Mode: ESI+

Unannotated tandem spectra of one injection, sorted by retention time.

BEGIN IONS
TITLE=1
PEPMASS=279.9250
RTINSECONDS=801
87.9484 140
121.0319 146
128.0527 152
128.0631 185
129.0750 157
141.0797 163
147.9526 202
149.0272 999
153.9540 140
154.0775 196
161.0484 146
166.0720 140
167.0361 185
167.9950 191
171.0349 309
172.9517 185
173.0546 314
183.0373 477
194.9456 180
204.9826 180
205.0133 168
207.0282 236
212.9777 180
215.0896 225
219.0543 864
219.1045 191
221.0848 168
235.2579 163
237.0010 180
247.0024 180
251.1554 174
253.8994 163
255.9232 140
258.9004 354
260.8841 168
262.0871 140
END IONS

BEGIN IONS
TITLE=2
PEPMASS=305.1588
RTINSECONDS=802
81.0344 42
107.0130 33
109.0286 64
137.0251 31
165.0190 156
193.0127 999
194.0146 99
211.0223 283
END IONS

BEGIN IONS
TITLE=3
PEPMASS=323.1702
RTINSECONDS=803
81.0338 38
109.0290 179
137.0229 100
165.0178 320
165.0403 32
193.0133 999
194.0162 129
211.0231 233
211.0404 44
305.1387 637
306.1448 82
END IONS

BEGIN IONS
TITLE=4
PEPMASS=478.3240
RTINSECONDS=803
337.2742 999
337.3196 36
338.2765 234
394.1143 112
395.1212 41
END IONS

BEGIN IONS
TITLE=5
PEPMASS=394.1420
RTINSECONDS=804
85.1024 452
93.0655 369
116.9807 369
118.9693 345
132.9755 333
137.0200 405
149.0233 785
153.0077 369
157.1040 405
167.0064 345
167.0440 357
172.1132 357
172.9940 357
175.9096 333
176.0334 428
193.1118 345
194.0147 547
194.1087 333
215.9751 345
233.9093 643
239.0250 357
275.2036 393
304.0849 393
317.8297 393
320.2167 452
320.8291 606
330.9094 643
347.8953 999
347.9001 952
350.8377 345
350.9324 345
354.8323 500
360.8056 416
361.8280 631
366.0821 405
384.8062 345
END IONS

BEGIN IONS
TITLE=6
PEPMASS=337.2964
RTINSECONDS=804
109.0979 158
116.9956 125
157.0982 121
165.0185 362
169.8812 171
173.0806 108
183.0254 117
191.0327 117
193.0156 433
193.9722 117
201.0435 121
212.1988 108
219.9051 137
220.8891 241
222.8895 208
226.8926 137
229.9024 137
236.8785 304
236.9067 137
245.8849 125
250.0407 121
252.9368 125
261.8790 108
275.2392 150
276.8619 112
276.8806 208
284.9384 150
288.9084 125
290.8689 304
295.9475 112
305.1402 999
305.1617 146
308.0700 125
318.9250 121
328.1241 112
335.2390 137
END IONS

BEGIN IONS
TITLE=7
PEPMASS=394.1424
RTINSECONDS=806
117.0701 282
133.9783 273
139.9600 307
146.1020 256
149.0242 999
177.0749 291
208.8914 265
220.9073 256
224.9024 282
240.0058 291
252.1559 265
271.2058 265
279.8936 265
283.0423 256
291.8300 273
292.8638 316
311.7891 265
313.1231 256
320.8275 624
323.8732 256
324.8602 419
329.0260 291
329.9012 273
331.2344 291
335.7100 256
336.2628 273
347.8918 820
349.8463 325
349.8849 359
350.7890 256
369.8531 316
374.8582 299
375.8234 273
378.8268 265
385.7828 273
389.0249 256
END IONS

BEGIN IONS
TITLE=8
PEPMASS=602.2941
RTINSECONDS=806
104.1074 482
184.0749 234
189.0261 145
192.1430 95
208.9215 121
233.9125 112
233.9308 115
254.9298 98
262.9428 124
266.0074 133
266.9962 115
268.0030 999
277.0300 103
283.9986 136
286.0118 136
288.0140 95
291.2262 95
320.0332 127
322.0158 848
322.0712 100
323.0176 230
324.0333 230
326.0075 142
351.1532 95
360.1301 154
406.7405 95
425.9122 154
450.9199 92
503.6747 92
518.7165 136
576.1401 98
576.7759 95
578.1002 95
584.2448 561
585.2424 168
586.2372 142
END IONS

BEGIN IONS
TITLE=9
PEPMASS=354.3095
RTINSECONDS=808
87.0414 90
89.0607 41
93.0690 50
95.0845 46
101.0969 95
103.0753 999
104.0771 61
107.0707 36
107.0852 42
119.0707 113
131.0846 31
149.1314 67
161.1350 34
163.1347 153
163.1534 63
173.1356 72
175.1354 72
243.2106 61
244.2087 30
261.2257 239
262.2238 34
286.8876 37
325.8239 30
END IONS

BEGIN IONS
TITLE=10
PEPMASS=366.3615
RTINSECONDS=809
81.0697 59
86.1020 33
93.0699 30
105.0445 40
209.1503 46
219.8793 37
238.8759 31
307.1944 58
307.2624 999
307.2927 137
307.3255 74
308.2623 205
308.2682 240
332.8607 31
340.1986 31
349.1051 37
END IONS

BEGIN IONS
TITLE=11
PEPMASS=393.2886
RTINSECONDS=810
115.9621 514
121.0772 853
122.0791 466
143.0576 330
149.0252 737
155.1043 485
160.9941 291
165.0733 291
205.8668 330
213.9238 310
226.9002 281
229.8932 339
231.1064 310
232.1095 495
237.1047 281
249.9003 310
255.9086 514
270.8832 291
278.2212 339
291.9869 291
296.0291 359
298.3065 475
298.8911 291
310.9193 310
310.9436 301
329.8234 359
329.8790 330
347.8812 689
347.8953 999
349.8278 572
350.9152 320
352.1809 359
353.8837 320
360.8115 301
376.0757 291
391.1973 446
END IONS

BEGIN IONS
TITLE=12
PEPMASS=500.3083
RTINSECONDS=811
111.0767 84
125.1025 76
131.0128 84
157.0810 89
176.9899 102
183.0792 92
192.0136 81
195.0041 175
199.1120 81
199.1364 175
206.9026 94
217.8600 78
249.2280 86
255.9819 84
273.8289 76
273.8948 84
282.9831 89
297.0045 81
303.0207 81
304.8007 86
307.0094 136
310.9031 76
325.9746 94
376.7766 84
378.9161 99
382.8328 76
394.1140 128
397.8090 81
439.2174 217
441.3524 76
455.7666 76
457.2324 999
458.2408 324
458.2570 94
471.8313 76
480.3789 84
END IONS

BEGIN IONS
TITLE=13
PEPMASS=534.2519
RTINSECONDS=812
104.1071 144
146.9748 67
147.0825 56
157.0982 54
178.1265 71
185.0502 54
204.0281 58
215.9626 103
217.0248 58
227.8944 58
234.0128 62
279.9663 149
293.1547 58
293.9771 95
338.0055 69
349.1309 56
361.1343 54
400.0256 71
403.0840 58
403.7913 56
409.8926 62
425.8066 90
432.7659 60
435.7886 67
437.1206 67
471.1579 114
471.1997 56
472.1619 67
472.8827 56
473.1609 999
474.1695 105
474.2067 108
475.1494 284
491.1314 56
500.7382 58
516.7589 56
END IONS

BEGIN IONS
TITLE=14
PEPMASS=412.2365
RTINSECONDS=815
86.0943 236
104.1076 703
105.1136 92
109.1011 81
125.0000 448
159.1213 84
175.1267 84
184.0719 999
184.0928 141
185.0801 125
187.0338 84
187.0757 95
203.9560 81
206.0294 81
225.8867 138
226.8986 133
243.2253 81
261.0745 92
269.1953 98
298.8885 87
299.0049 92
302.1739 87
304.8087 90
310.9733 100
311.8164 109
317.8369 130
327.8247 84
333.8194 98
349.9036 103
358.8166 138
360.8667 90
365.1513 98
366.2051 87
378.8229 84
394.2004 149
402.8351 92
END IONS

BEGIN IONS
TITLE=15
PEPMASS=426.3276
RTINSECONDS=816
96.0832 56
98.9842 34
119.0511 34
132.9896 33
165.0261 40
175.0052 33
186.1075 37
197.1125 33
201.1130 34
209.8793 35
217.0383 34
238.0627 35
246.1082 41
276.0118 33
277.2084 33
287.8156 47
292.2987 54
302.8235 33
310.3104 124
314.6745 33
314.8521 46
322.8326 34
328.3228 999
328.3668 63
328.3931 43
329.3081 43
329.3243 207
330.8403 44
351.8343 50
354.8087 42
361.2798 33
367.0698 37
381.8630 50
394.9106 34
408.2980 34
426.3253 82
END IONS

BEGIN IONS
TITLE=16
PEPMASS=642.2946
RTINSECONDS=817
79.0535 732
86.0949 666
104.1084 688
114.1028 644
153.0247 621
178.0928 732
206.0558 621
209.0994 822
213.1163 688
223.8865 666
237.9092 621
244.9305 710
247.0746 666
256.0015 688
274.9599 621
290.2056 644
298.8303 666
305.1456 644
305.9819 910
307.9867 732
348.8849 688
377.1601 754
384.0079 710
387.0075 976
431.7411 688
432.0370 666
440.7222 732
482.2294 777
483.2856 732
487.2715 754
517.7407 644
540.7645 644
544.3873 644
557.5181 732
585.6998 999
640.2501 999
END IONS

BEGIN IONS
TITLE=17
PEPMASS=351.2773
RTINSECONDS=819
103.0729 557
104.9489 274
115.0483 283
115.9623 486
117.0718 300
133.9872 256
148.0290 283
151.1068 256
154.9547 292
157.1002 283
199.8723 477
217.9029 274
220.8641 248
221.8916 486
225.8906 283
226.8972 310
236.8902 283
236.9044 318
249.9079 442
271.8415 256
273.0619 310
277.2161 380
281.9026 310
283.8774 292
286.8762 999
286.8891 327
288.8797 416
288.9188 256
289.8875 274
297.8810 310
301.9127 389
308.8624 336
328.8482 398
330.9113 274
347.9013 389
347.9073 583
END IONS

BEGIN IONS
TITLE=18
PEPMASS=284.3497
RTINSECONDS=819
85.0992 92
88.9692 95
107.0149 95
116.9735 255
116.9956 92
133.9702 123
148.9639 255
150.9618 138
170.1168 98
180.9747 92
192.9119 138
209.8882 108
211.8911 95
228.8900 341
233.9008 999
236.8714 120
238.8770 569
238.9243 141
239.0392 98
239.8801 160
246.9052 160
247.2069 105
248.9043 98
251.9108 775
251.9372 105
253.9043 166
256.8947 326
258.8827 154
261.8957 873
263.8854 123
269.9228 114
270.9109 95
271.9157 126
279.9006 612
281.8940 117
281.9051 172
END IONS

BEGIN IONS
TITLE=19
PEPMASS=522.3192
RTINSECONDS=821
184.0732 97
337.2745 999
338.2762 211
520.3392 161
END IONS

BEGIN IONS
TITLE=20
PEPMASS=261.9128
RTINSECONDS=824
86.9478 219
96.9147 268
110.9574 244
115.0532 268
118.0844 284
123.9698 235
125.9635 235
135.9898 227
178.9662 268
187.0024 244
192.9736 244
193.0544 235
193.8827 244
194.0312 747
202.0388 260
209.8977 374
209.9099 382
210.9007 227
210.9278 617
218.9436 235
222.9598 227
228.8950 374
230.8855 455
235.8942 512
236.8973 439
238.9305 406
239.0155 252
242.9269 244
243.9133 235
251.9105 292
252.9161 439
254.8981 276
255.9011 235
256.8863 999
256.9012 333
258.8846 609
END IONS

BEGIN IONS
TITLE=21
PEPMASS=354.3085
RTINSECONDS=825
87.0678 187
88.0475 193
103.0756 999
133.9730 180
145.1193 193
163.1438 348
167.0028 483
169.0522 193
169.8816 297
175.1288 206
180.9664 239
184.8899 206
185.9342 206
191.8778 200
194.9798 232
202.8778 258
207.0348 187
212.2322 213
216.8940 187
217.8803 180
226.9618 193
230.8737 180
231.8773 193
281.0602 284
288.8788 528
290.8762 193
293.2045 193
311.9486 232
328.8205 200
330.8807 354
331.9062 239
331.9509 226
333.1401 219
333.8182 213
335.9232 193
351.8765 187
END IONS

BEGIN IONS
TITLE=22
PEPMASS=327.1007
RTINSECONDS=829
105.0703 195
135.9666 127
152.0604 999
153.0702 191
167.0737 106
168.0578 400
169.0619 517
194.0127 138
202.8862 106
208.0603 106
212.0472 117
217.0362 156
219.8779 159
219.8937 135
228.8946 184
230.8969 131
232.8854 110
233.0406 120
233.9027 152
243.8831 138
246.9037 283
251.0504 138
251.9070 177
253.9038 283
260.0219 110
261.2180 138
261.8960 985
262.8982 188
263.8873 184
279.9044 535
280.8456 131
280.9019 262
281.9016 482
286.8824 195
325.2776 163
327.1047 273
END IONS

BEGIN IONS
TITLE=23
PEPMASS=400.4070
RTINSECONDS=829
115.9680 444
117.9587 314
118.0860 364
133.9738 296
140.0688 333
172.8933 216
192.9778 210
195.0653 228
215.1391 222
217.8961 247
222.8969 302
268.8990 210
276.9103 216
296.2957 222
296.3637 204
300.2950 999
300.3117 444
327.8234 222
328.8294 234
333.8221 302
333.9026 370
334.8738 302
335.8166 265
336.8244 204
336.8525 308
346.8333 419
351.8365 592
352.8247 290
352.8399 321
353.8387 888
353.8608 278
354.8374 253
354.8842 370
355.8320 284
368.8376 210
376.7516 259
END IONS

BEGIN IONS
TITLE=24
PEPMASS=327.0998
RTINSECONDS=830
95.0490 120
95.0788 116
115.9737 151
133.9712 116
149.0234 132
152.0612 387
154.9795 128
157.0119 120
175.0153 132
210.8847 209
228.8930 395
233.0373 147
233.8971 151
240.8817 228
246.0818 159
246.9038 418
251.0972 120
252.0830 120
253.1463 155
254.9091 198
261.8765 348
261.8953 999
263.8946 314
263.9191 217
272.9355 128
278.9500 163
279.9051 809
280.9131 267
281.8971 465
286.9362 190
293.2071 120
295.9554 120
299.9242 124
303.9135 213
304.9130 128
306.9570 174
END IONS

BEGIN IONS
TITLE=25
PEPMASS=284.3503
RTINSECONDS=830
116.9719 243
133.9759 144
148.9654 150
148.9843 150
181.0138 102
189.9868 107
194.9328 184
194.9435 204
208.8825 99
212.9107 96
224.8793 133
228.8924 190
230.8900 147
233.8989 617
233.9204 127
235.8876 153
235.8980 130
237.8750 147
238.8776 376
238.8942 116
246.9054 300
251.9095 922
253.9062 277
256.8913 999
256.9167 187
257.8923 246
257.9328 144
258.8944 156
259.8885 116
261.8891 738
261.9346 144
262.8878 113
263.8901 156
269.9181 190
279.9069 481
281.9043 289
END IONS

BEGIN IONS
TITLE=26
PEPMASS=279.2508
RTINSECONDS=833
79.0522 166
81.0686 313
85.0724 142
91.0524 402
95.0890 649
95.1042 152
107.0783 137
109.1075 142
121.0283 270
121.0993 133
122.1071 133
123.1160 251
127.0758 152
135.9863 147
141.0088 170
145.0990 279
146.0631 142
149.0231 573
149.1318 251
150.9826 161
171.0485 142
172.0430 166
181.1250 142
183.0316 199
188.9311 137
199.0326 275
201.0457 237
205.1587 223
219.0579 999
235.8735 147
242.9245 156
253.9101 308
254.9011 166
261.2180 242
273.9176 152
279.2512 218
END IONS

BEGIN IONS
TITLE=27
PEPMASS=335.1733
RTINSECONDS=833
132.9755 184
140.9851 141
155.0024 141
156.9889 141
157.0177 141
167.0143 145
167.0361 136
169.8833 344
183.0358 141
184.9107 145
186.8840 213
191.0327 150
192.9438 155
201.8666 257
203.8769 393
209.8745 184
220.8778 170
220.9324 136
222.9027 145
232.8748 228
233.8957 170
240.9007 165
246.9075 320
251.9202 145
264.9000 141
268.8613 145
269.9241 136
270.8685 179
286.8811 213
287.8851 189
288.8796 999
288.9241 247
291.8921 257
302.8928 145
308.1211 165
330.9156 204
END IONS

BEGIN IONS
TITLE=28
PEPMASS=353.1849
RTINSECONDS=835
84.9609 218
103.0740 999
103.0820 879
119.0695 233
119.1029 233
127.9661 240
162.9052 278
167.8800 368
169.8932 263
171.9767 225
204.9695 233
220.8914 240
229.0478 263
230.9365 240
236.8714 225
240.2240 285
240.9173 248
249.1797 255
251.9061 315
253.9028 330
255.8987 278
264.9249 263
269.1099 270
271.9298 285
276.8925 225
286.8768 428
288.8875 285
309.8890 225
319.9209 225
327.1266 225
329.2121 225
330.8779 225
338.3476 353
347.8816 346
349.1566 240
349.8320 413
END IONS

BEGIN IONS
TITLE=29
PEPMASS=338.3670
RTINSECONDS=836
97.0685 568
111.0799 607
111.1187 607
121.1027 705
137.1311 588
151.0578 529
165.0103 588
177.0565 627
185.1772 627
188.8722 588
193.0161 588
198.1843 568
201.0283 607
208.9356 999
219.9074 588
225.0126 548
235.8782 548
236.9044 646
255.9109 588
257.2792 607
260.8791 588
260.9063 627
264.0138 588
265.9850 529
275.1935 529
281.9154 588
288.9006 568
292.1962 724
292.8769 881
303.3006 627
313.8741 724
317.2269 568
320.2605 548
327.8247 627
328.9732 548
338.3658 685
END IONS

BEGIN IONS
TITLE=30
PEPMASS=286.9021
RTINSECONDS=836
92.9489 185
116.9725 198
133.9747 178
148.9619 198
150.9592 310
157.9821 121
158.9961 124
172.0329 124
194.9446 175
210.0168 128
213.1364 121
223.9527 158
230.8897 468
231.8773 121
233.8980 474
233.9319 178
234.9037 363
235.9000 407
238.0816 138
238.8791 269
240.8760 138
245.8729 135
246.9014 165
249.0516 124
251.9117 912
253.9023 377
256.8889 636
258.8851 279
259.9774 168
262.8938 195
263.8903 508
279.9081 370
281.8921 357
282.9020 222
284.3469 188
285.3365 999
END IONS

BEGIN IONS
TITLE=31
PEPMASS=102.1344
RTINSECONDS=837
81.5501 370
83.7447 481
96.9433 925
102.1311 999
END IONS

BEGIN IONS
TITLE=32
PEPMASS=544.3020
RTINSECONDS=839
95.0833 95
109.1187 151
110.0273 95
119.0812 95
120.9663 95
164.1502 107
195.0031 288
207.9960 412
213.0005 130
232.0102 113
282.0343 145
299.8924 98
320.0113 95
320.8334 119
331.2038 95
337.2747 626
338.2751 166
366.8294 95
386.8266 142
414.1831 107
414.8010 113
418.7606 110
422.9028 107
430.9706 113
439.2196 255
440.2163 119
441.2254 130
457.0814 101
457.2356 999
457.2545 371
458.2293 246
458.2489 116
466.9493 113
482.7136 122
497.1646 125
503.7538 95
END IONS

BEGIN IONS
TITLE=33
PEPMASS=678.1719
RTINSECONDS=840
173.0101 279
178.1235 296
183.0358 271
203.0345 305
238.0603 271
259.0674 288
291.8979 279
305.9290 474
313.8631 313
316.8671 390
338.2813 305
346.8980 415
346.9136 296
377.8858 339
384.9074 356
398.9089 466
400.7393 288
433.9673 271
445.9598 296
496.8765 398
536.6146 296
569.0640 347
574.0804 432
575.0914 372
591.0822 296
616.1348 347
632.8403 279
635.1105 381
642.0991 525
642.1199 754
644.1105 550
656.0925 305
660.1104 999
674.0971 347
676.1075 423
676.1146 305
END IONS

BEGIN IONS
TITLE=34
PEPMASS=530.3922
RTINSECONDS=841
121.0759 294
122.0789 35
187.0833 46
232.1073 269
233.0906 57
233.1059 50
250.1185 999
250.1466 61
251.1227 139
END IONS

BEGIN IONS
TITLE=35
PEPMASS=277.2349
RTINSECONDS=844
79.0522 562
91.0533 406
91.9656 453
96.0921 500
97.0989 827
121.0353 437
121.0993 546
149.1334 764
153.0683 624
159.1213 468
163.1534 484
169.9870 421
175.1267 453
192.9055 468
196.0286 421
200.1524 453
201.0500 500
219.0637 858
226.8926 453
229.9349 421
233.9379 468
235.1781 421
235.8950 609
236.9539 562
238.9019 453
251.8983 453
251.9105 687
251.9299 546
252.9369 453
253.9043 671
254.9046 671
258.8802 749
261.1339 515
270.9160 468
271.8739 687
271.9214 999
END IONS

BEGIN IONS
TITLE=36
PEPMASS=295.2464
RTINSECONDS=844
91.0558 310
93.0680 275
99.0815 741
105.0696 114
106.0730 164
107.0466 98
107.0918 189
108.0888 151
115.9643 308
117.9663 91
119.0862 116
121.0647 126
121.0988 169
133.1042 214
135.9738 103
140.0723 98
150.0267 126
151.1110 999
163.1143 131
164.1248 141
165.1263 139
179.1417 709
181.1618 103
189.1299 116
191.0221 98
203.1456 136
218.8870 121
233.8992 108
235.1746 146
239.8982 103
247.9729 217
249.2221 119
251.9091 194
251.9190 182
277.2151 671
278.2244 141
END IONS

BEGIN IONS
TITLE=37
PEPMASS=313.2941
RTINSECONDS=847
89.0631 626
91.0547 403
110.0642 477
115.9640 955
123.9630 447
128.9516 447
133.0973 418
140.1176 507
140.9888 432
151.1151 999
153.9369 462
158.1553 462
163.0048 373
167.8879 403
174.9981 865
179.1485 432
191.8948 507
205.8668 403
207.1383 358
218.9210 373
222.9027 477
228.8915 373
233.8980 880
234.8931 656
238.9989 373
249.8864 880
249.9173 388
250.9080 373
251.9118 865
269.9141 477
269.9518 432
289.8745 373
290.9049 403
291.8273 477
308.8632 418
308.9008 418
END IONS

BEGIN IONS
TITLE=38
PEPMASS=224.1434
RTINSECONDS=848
81.0546 57
83.9298 57
91.0535 506
92.0537 68
93.0703 483
93.0832 61
96.9373 68
102.0414 85
105.0304 61
109.0675 61
115.9663 78
116.9726 111
117.9807 80
119.0494 115
121.0694 170
122.0689 137
124.0755 61
132.9574 179
133.9747 75
134.9440 66
146.9372 66
148.9642 217
150.9883 82
151.9831 71
153.9787 66
155.0824 57
156.9799 198
161.9765 57
163.0322 75
165.0545 999
177.9565 224
177.9927 97
179.9815 122
193.0037 99
208.2038 71
218.9799 61
END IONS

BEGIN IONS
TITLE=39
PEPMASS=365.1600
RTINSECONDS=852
92.9489 825
109.0995 699
116.9393 825
118.0860 849
120.0588 674
128.9881 749
145.0179 674
148.9654 674
149.0177 799
154.9185 674
171.1165 825
187.9834 724
191.0412 674
193.1203 875
194.0063 875
195.1252 724
202.9232 699
208.9954 724
209.8837 875
237.8950 674
237.9446 749
251.0414 724
274.8508 699
282.9161 799
283.1119 799
288.9422 774
289.8823 774
302.8209 875
309.9025 674
317.8898 825
327.8109 749
336.9284 774
339.8994 999
350.8578 749
358.7818 724
365.1571 724
END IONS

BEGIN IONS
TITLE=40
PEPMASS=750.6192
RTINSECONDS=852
121.0690 129
141.0726 194
162.9052 162
189.1606 108
206.0448 97
207.9977 147
219.1136 108
237.9942 137
243.2085 108
264.1208 115
269.2706 104
275.0056 115
294.2146 108
315.8297 101
321.0034 111
330.0626 97
346.9832 101
395.8938 126
398.8529 115
402.7430 104
421.8897 104
428.7500 108
435.3525 111
470.7579 111
484.8686 97
543.0452 108
551.2991 101
584.6852 111
594.5579 101
657.8837 108
683.8214 111
689.9116 104
734.9293 122
750.6161 999
END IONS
